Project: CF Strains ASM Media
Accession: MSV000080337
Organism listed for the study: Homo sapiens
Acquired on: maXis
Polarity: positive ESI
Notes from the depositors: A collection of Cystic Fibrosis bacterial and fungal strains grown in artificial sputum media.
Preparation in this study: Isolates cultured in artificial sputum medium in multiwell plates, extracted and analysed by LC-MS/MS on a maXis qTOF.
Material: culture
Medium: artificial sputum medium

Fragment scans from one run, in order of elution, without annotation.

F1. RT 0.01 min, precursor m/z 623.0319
331.956 114
393.973 201
415.975 139
455.987 165
475.992 246
477.989 370
540.006 886
541.011 147
558.016 329
623.032 999

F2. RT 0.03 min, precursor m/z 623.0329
351.960 108
393.971 243
413.978 111
415.974 159
455.992 128
475.993 153
477.991 363
540.006 902
558.016 307
623.031 999

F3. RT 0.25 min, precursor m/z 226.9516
104.048 103
155.059 148
156.066 168
181.078 101
182.079 108
183.056 266
184.063 999
185.065 286
212.058 613
213.061 297

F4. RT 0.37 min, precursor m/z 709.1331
88.113 109
175.025 38
401.071 48
539.999 34
622.031 999
623.035 102

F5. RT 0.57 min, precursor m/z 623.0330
393.973 228
413.977 167
455.989 237
475.994 319
477.992 347
478.996 104
540.007 858
541.010 141
558.020 209
623.033 999

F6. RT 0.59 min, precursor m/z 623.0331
331.952 259
373.966 87
393.972 239
413.977 134
455.992 164
475.996 164
477.991 358
540.008 879
558.018 320
623.034 999

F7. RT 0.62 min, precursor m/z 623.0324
331.950 102
393.971 277
413.976 128
455.987 175
475.993 208
477.991 298
540.006 913
541.008 114
558.019 275
623.032 999

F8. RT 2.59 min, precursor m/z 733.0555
115.033 118
356.892 109
410.480 122
495.095 131
562.663 102
596.737 106
622.329 102
644.011 999
645.016 117
677.115 120

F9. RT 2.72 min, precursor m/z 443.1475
167.082 90
197.136 87
220.049 100
233.069 999
234.071 158
236.052 89
271.105 103
295.193 86
312.923 93
331.198 86

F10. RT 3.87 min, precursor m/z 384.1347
156.141 212
183.148 194
184.151 114
202.121 183
205.132 349
211.058 94
211.087 441
223.086 999
366.124 352
367.116 138

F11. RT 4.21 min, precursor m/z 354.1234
120.042 128
145.075 132
198.114 130
199.085 130
209.069 208
211.003 148
228.056 136
237.067 999
255.079 262
266.101 134

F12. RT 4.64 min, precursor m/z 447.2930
109.100 151
132.045 197
201.102 154
242.990 151
284.945 135
310.222 144
315.094 144
320.050 154
415.830 147
447.293 999

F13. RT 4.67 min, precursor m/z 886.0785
149.019 89
193.085 110
267.162 98
314.022 95
319.012 103
353.248 87
361.149 93
438.366 115
644.009 999
645.011 131

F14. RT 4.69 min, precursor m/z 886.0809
225.102 128
270.137 124
353.072 137
405.226 160
553.754 119
627.522 121
644.009 999
645.007 236
660.787 119
725.813 128

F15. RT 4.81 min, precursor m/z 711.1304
207.054 461
225.066 999
226.068 238
263.013 128
273.054 128
317.049 152
335.059 246
384.046 216
487.072 143
505.079 124

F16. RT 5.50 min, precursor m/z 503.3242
184.930 102
204.920 100
244.169 999
245.175 111
246.189 103
260.164 460
261.168 215
278.191 99
312.945 97
334.891 107

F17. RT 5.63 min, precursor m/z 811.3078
115.040 97
294.885 92
299.175 77
334.953 84
409.166 165
424.878 108
425.137 999
426.143 279
427.141 255
682.999 87

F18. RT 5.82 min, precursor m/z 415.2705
107.052 201
143.092 203
159.090 211
163.116 254
164.115 241
187.086 686
213.066 643
215.083 999
216.087 333
221.197 214

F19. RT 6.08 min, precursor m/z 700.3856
94.974 54
184.076 48
233.163 52
273.904 48
286.180 999
287.181 211
430.993 47
437.195 122
438.190 82
566.107 52

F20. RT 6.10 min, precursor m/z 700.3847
77.102 82
129.059 74
184.073 118
286.181 999
287.183 343
288.202 71
389.201 70
437.194 292
438.190 79
439.192 103

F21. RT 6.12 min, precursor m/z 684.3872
267.113 98
268.168 312
269.170 69
270.185 999
271.190 293
346.962 69
419.482 78
437.192 558
438.196 106
439.185 78

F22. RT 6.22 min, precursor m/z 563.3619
95.089 136
145.066 90
147.118 87
252.170 103
292.167 311
293.166 128
294.184 999
295.187 215
331.723 115
563.369 80

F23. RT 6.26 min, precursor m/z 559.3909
204.090 55
205.108 53
270.185 186
271.187 82
272.203 730
273.206 102
274.211 57
288.196 999
289.200 79
436.295 50

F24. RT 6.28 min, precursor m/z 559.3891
89.058 79
177.987 69
270.186 96
271.182 95
272.201 999
273.207 86
288.195 747
289.202 156
290.203 73
292.169 107

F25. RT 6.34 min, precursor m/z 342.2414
105.033 228
113.945 172
159.064 295
221.071 230
226.072 334
282.271 193
289.222 180
330.101 999
331.104 209
342.242 263

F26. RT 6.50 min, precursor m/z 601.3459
261.111 36
282.280 46
301.172 48
315.182 45
320.188 53
322.271 106
323.160 999
323.276 94
324.163 142
339.290 57

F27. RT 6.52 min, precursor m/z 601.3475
208.108 97
228.981 88
282.279 94
283.270 86
288.030 86
322.269 301
323.160 999
323.273 109
324.161 315
467.265 82

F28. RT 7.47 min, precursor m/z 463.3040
127.032 112
181.031 101
259.152 101
320.345 101
341.208 114
345.213 132
347.247 96
351.200 85
391.031 105
463.304 999

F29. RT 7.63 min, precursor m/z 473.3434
105.030 115
123.115 126
131.003 141
179.084 139
217.121 124
243.138 130
267.113 128
341.202 128
412.234 119
473.344 999

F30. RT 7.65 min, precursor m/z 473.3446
81.072 95
166.089 121
182.994 97
208.093 97
209.127 111
261.028 119
363.175 99
380.160 115
471.714 127
473.344 999

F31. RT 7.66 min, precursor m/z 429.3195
121.103 91
154.964 91
161.131 92
189.076 145
264.275 90
265.142 97
313.202 88
327.112 91
355.265 90
429.321 999

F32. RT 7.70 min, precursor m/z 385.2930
102.093 107
109.100 100
125.062 102
148.120 97
166.056 102
300.166 91
324.325 268
325.329 139
370.268 103
385.293 999

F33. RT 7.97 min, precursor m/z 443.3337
116.984 77
186.974 93
203.185 90
318.182 99
321.203 96
341.346 77
395.303 90
399.225 141
441.396 96
443.335 999

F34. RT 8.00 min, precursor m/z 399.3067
87.047 170
98.975 111
123.117 140
156.181 118
184.072 171
219.071 115
285.106 176
343.192 118
397.234 127
399.307 999

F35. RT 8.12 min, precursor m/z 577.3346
56.954 140
104.992 183
146.087 128
233.114 199
379.173 999
380.174 237
388.256 145
407.201 192
575.414 128
577.339 192

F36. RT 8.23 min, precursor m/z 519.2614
147.091 102
163.034 97
176.994 97
251.048 169
269.171 112
290.072 99
295.189 99
307.212 104
504.516 100
519.261 999

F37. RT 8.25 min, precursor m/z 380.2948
159.068 321
172.076 267
172.109 90
173.084 94
173.136 100
174.084 70
184.075 173
214.122 76
338.264 72
380.293 999

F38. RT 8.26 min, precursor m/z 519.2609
124.085 120
191.029 159
251.044 180
265.093 134
313.096 131
317.193 103
421.255 115
433.932 106
517.313 101
519.260 999

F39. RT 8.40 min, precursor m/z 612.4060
184.071 202
186.134 260
233.174 192
251.135 178
282.147 631
353.259 183
354.258 232
447.285 174
609.358 295
612.401 999

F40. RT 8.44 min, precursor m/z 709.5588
249.744 36
351.252 40
353.266 999
354.270 160
378.304 54
379.281 704
380.285 219
381.280 48

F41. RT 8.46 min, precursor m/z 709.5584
184.072 95
225.042 38
353.267 999
354.269 296
368.763 40
379.283 846
379.333 86
380.284 280
440.344 42
474.235 37

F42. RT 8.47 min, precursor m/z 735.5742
184.074 557
327.000 41
348.118 42
379.282 999
379.788 41
379.923 43
380.284 283
381.288 49
382.295 47
592.536 47

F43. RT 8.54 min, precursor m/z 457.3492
119.084 128
148.091 178
149.128 126
153.052 135
195.162 120
217.189 122
312.270 124
420.440 128
455.256 139
457.350 999

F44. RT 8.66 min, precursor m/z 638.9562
157.105 123
186.125 137
233.175 96
525.184 190
564.380 86
581.244 999
582.245 458
583.241 95
636.399 145
637.304 859

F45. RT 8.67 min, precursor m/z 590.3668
223.091 272
235.153 312
262.141 185
263.142 206
280.153 317
322.162 235
530.349 272
531.341 225
587.555 258
590.362 999

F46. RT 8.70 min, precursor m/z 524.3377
156.062 79
159.074 81
181.085 87
216.093 165
228.082 88
228.993 83
266.879 76
283.270 85
288.197 999
289.202 116

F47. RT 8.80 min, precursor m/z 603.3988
263.159 197
264.265 197
313.207 492
325.215 266
361.205 178
387.262 191
409.267 176
491.271 264
543.382 241
603.400 999

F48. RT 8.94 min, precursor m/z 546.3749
105.072 142
120.083 144
184.133 161
222.159 164
225.075 257
276.152 140
309.190 223
329.114 160
434.256 275
546.376 999

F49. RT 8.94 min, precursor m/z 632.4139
233.083 201
301.207 241
302.209 186
460.264 366
500.274 191
520.292 265
572.391 387
629.426 201
630.396 361
632.413 999

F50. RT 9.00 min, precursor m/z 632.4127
251.088 108
348.141 121
460.267 121
460.312 125
520.290 311
572.394 328
576.389 107
629.409 152
630.409 294
632.410 999

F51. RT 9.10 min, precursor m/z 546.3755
187.056 119
220.131 128
236.175 115
322.165 145
365.210 117
375.781 115
434.245 174
453.142 134
544.360 200
546.380 999

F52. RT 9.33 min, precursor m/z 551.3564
185.082 109
264.267 195
282.285 109
316.219 154
411.383 122
412.384 86
439.220 80
492.346 89
549.337 138
551.353 999

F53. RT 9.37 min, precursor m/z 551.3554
227.094 318
264.268 999
278.280 279
282.278 231
377.196 167
379.211 187
411.386 274
439.229 391
549.339 167
551.357 656

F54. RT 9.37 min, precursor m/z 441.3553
94.072 113
109.100 125
120.088 113
143.085 115
178.069 121
236.199 117
270.199 121
399.182 117
399.225 125
441.355 999

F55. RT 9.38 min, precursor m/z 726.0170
175.135 213
184.074 286
186.125 288
215.144 235
233.175 254
383.189 213
685.429 999
686.444 386
722.657 184
723.422 435

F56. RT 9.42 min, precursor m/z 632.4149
87.044 139
209.080 224
234.156 202
264.275 250
291.130 190
325.169 174
403.180 141
460.263 167
572.394 310
632.411 999

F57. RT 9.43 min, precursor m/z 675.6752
114.089 71
263.129 72
338.341 999
338.398 135
339.344 274
421.774 78
435.814 88
447.133 70
535.473 77
617.410 78

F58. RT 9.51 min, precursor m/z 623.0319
264.268 275
351.957 164
393.967 169
413.980 234
455.989 202
475.995 154
477.991 267
540.005 999
558.016 430
623.032 962

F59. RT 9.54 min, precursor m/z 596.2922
134.086 98
238.109 167
260.164 212
310.311 375
335.163 109
396.382 100
497.289 134
537.311 106
553.506 98
596.289 999

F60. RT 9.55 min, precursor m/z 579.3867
299.315 103
325.280 88
404.213 89
537.309 999
538.310 241
538.393 88
539.318 120
577.368 276
577.471 86
579.384 223

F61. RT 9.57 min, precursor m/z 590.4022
177.091 404
193.119 131
203.094 136
260.165 136
261.167 183
265.174 137
310.322 140
366.153 191
478.273 177
590.403 999

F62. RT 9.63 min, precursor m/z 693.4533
189.114 75
342.246 91
437.215 74
438.215 76
505.356 271
506.350 110
690.437 70
691.460 195
691.507 200
693.455 999

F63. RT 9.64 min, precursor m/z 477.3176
123.122 95
153.054 259
154.060 105
194.030 97
311.296 213
312.297 104
365.197 320
366.194 277
419.315 115
477.318 999

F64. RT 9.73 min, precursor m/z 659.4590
87.042 77
334.133 84
381.274 84
465.330 78
466.338 119
547.338 151
577.451 151
599.445 157
600.437 213
659.461 999

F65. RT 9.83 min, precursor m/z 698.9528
87.043 734
117.088 170
157.122 160
184.072 999
200.124 366
229.142 402
261.170 137
417.253 152
605.555 165
698.949 352

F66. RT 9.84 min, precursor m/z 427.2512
179.003 818
180.981 375
194.996 795
196.976 999
197.011 997
213.009 849
214.985 805
228.999 805
247.064 391
427.251 399

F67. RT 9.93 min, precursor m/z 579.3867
82.070 104
282.277 116
458.826 127
465.249 271
467.264 304
468.270 178
576.387 150
576.545 114
577.371 652
579.386 999

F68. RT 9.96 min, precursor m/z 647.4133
235.134 212
263.130 96
264.271 255
265.274 163
281.139 250
347.188 104
475.269 204
587.388 96
588.386 115
647.411 999

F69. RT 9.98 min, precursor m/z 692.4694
184.074 147
211.059 150
520.325 134
580.343 163
610.471 216
632.450 319
633.452 295
689.520 286
690.517 222
692.470 999

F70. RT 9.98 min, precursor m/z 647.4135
235.134 346
263.132 162
264.269 280
281.137 220
282.278 107
299.153 149
475.267 320
587.393 240
645.497 222
647.412 999

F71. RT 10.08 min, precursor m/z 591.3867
139.076 324
193.047 390
195.064 259
213.076 761
310.311 265
311.315 283
418.234 298
479.260 470
481.278 334
591.386 999

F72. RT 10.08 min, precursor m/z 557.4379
87.044 48
186.130 60
234.160 48
252.267 54
260.171 54
297.290 50
371.240 52
448.259 63
554.556 76
557.438 999

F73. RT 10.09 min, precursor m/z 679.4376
193.086 392
221.082 398
237.075 174
239.093 453
295.155 140
551.329 168
619.423 270
676.459 175
677.411 558
679.437 999

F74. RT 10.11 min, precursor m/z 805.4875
149.057 150
184.073 194
415.174 924
416.176 277
471.237 732
472.240 622
527.299 999
528.303 315
563.222 265
581.240 166

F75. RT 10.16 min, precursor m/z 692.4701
233.175 318
251.094 449
580.340 286
610.470 443
632.445 347
688.475 274
688.682 262
689.479 670
690.480 451
692.462 999

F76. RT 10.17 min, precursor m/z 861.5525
361.178 208
471.237 318
472.247 283
582.249 223
637.291 233
800.525 355
858.533 240
859.529 235
859.576 205
861.553 999

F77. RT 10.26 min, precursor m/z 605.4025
225.075 155
233.129 140
493.274 230
493.401 132
495.267 227
496.269 180
551.323 133
602.437 466
603.445 323
605.400 999

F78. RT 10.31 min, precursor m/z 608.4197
226.086 141
433.258 122
495.294 127
545.386 132
546.388 141
547.398 124
605.402 999
606.409 935
606.550 125
608.421 500

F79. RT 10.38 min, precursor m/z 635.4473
87.042 123
142.064 118
264.271 343
409.180 138
506.314 126
521.304 200
523.320 236
632.605 162
633.432 571
635.448 999

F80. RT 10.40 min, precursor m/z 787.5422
118.112 92
184.074 999
200.119 123
334.156 101
727.530 330
728.520 136
729.524 108
785.515 216
786.003 163
787.541 479

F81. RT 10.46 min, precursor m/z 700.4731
184.072 999
203.108 139
246.151 139
287.016 139
320.153 176
369.144 182
640.451 155
641.461 145
698.587 184
700.475 918

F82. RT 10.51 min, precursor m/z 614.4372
87.042 158
117.096 156
221.055 141
239.061 137
246.089 147
267.094 139
311.294 137
328.206 139
502.316 160
614.439 999

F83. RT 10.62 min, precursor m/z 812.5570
87.043 523
117.091 313
200.120 383
203.125 999
229.143 507
233.171 344
261.170 310
319.208 440
810.578 290
812.550 290

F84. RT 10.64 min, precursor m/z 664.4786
234.148 197
252.271 197
264.267 471
265.275 264
380.208 235
440.233 188
492.334 197
552.355 208
622.018 212
664.480 999

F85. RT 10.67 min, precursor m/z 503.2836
123.113 119
199.109 123
202.039 115
209.165 119
224.212 127
335.099 117
371.153 117
457.276 119
501.326 208
503.281 999

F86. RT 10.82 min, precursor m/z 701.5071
115.074 101
184.073 379
375.188 105
429.275 104
563.372 141
589.387 149
590.386 88
645.363 250
698.594 116
701.506 999

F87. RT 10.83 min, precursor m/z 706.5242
88.048 146
184.072 719
306.141 224
439.286 138
446.254 165
482.280 248
594.398 490
595.400 229
703.513 191
706.519 999

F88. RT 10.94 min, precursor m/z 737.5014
184.072 585
237.069 143
239.090 219
553.396 143
623.380 134
733.490 180
734.436 191
734.517 431
735.502 999
737.501 207

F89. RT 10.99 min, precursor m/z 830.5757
113.136 99
184.074 321
261.183 146
263.174 91
300.061 130
334.163 115
399.210 92
688.622 110
828.571 180
830.578 999

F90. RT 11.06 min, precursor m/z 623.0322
224.980 184
264.266 248
331.959 220
411.990 180
476.001 214
477.990 208
540.010 971
541.013 310
558.021 227
623.031 999

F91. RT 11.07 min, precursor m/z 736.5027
157.124 238
184.073 734
239.091 999
257.105 351
563.357 339
623.376 219
733.442 385
733.481 325
734.492 356
736.502 638

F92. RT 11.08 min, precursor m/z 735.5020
184.074 459
239.091 495
240.099 166
257.102 209
308.144 160
731.514 156
732.436 333
733.453 318
733.494 240
735.501 999

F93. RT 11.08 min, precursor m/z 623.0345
206.973 170
353.956 199
415.973 333
416.952 158
455.987 170
475.991 368
477.988 515
540.008 920
558.015 592
623.035 999

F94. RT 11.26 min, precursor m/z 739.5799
244.132 368
245.138 204
251.092 245
258.170 184
262.142 223
269.107 223
290.137 500
308.148 999
309.152 404
326.164 234

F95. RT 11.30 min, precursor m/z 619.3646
204.977 416
329.973 257
391.977 409
393.971 395
415.969 405
457.980 300
477.987 423
540.009 999
540.998 358
619.365 739

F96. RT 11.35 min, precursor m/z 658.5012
225.073 128
432.234 147
434.247 126
544.359 123
546.371 235
547.373 80
549.354 82
655.489 88
656.487 647
658.503 999

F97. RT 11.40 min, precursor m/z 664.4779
109.111 86
165.928 90
194.125 106
216.952 95
225.077 143
227.078 96
227.174 88
661.468 999
662.470 799
664.480 293

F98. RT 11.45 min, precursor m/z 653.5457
165.125 177
190.124 152
192.139 210
225.076 151
262.107 143
264.124 999
265.132 158
282.132 196
317.207 131
544.359 154

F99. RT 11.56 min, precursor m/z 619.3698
262.250 289
264.268 300
268.982 238
475.988 212
477.989 435
540.013 564
558.016 209
616.577 263
617.579 223
619.367 999

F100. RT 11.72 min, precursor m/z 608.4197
183.145 76
194.114 84
246.146 83
264.272 94
269.289 84
298.725 83
313.273 101
397.731 106
605.400 110
608.421 999
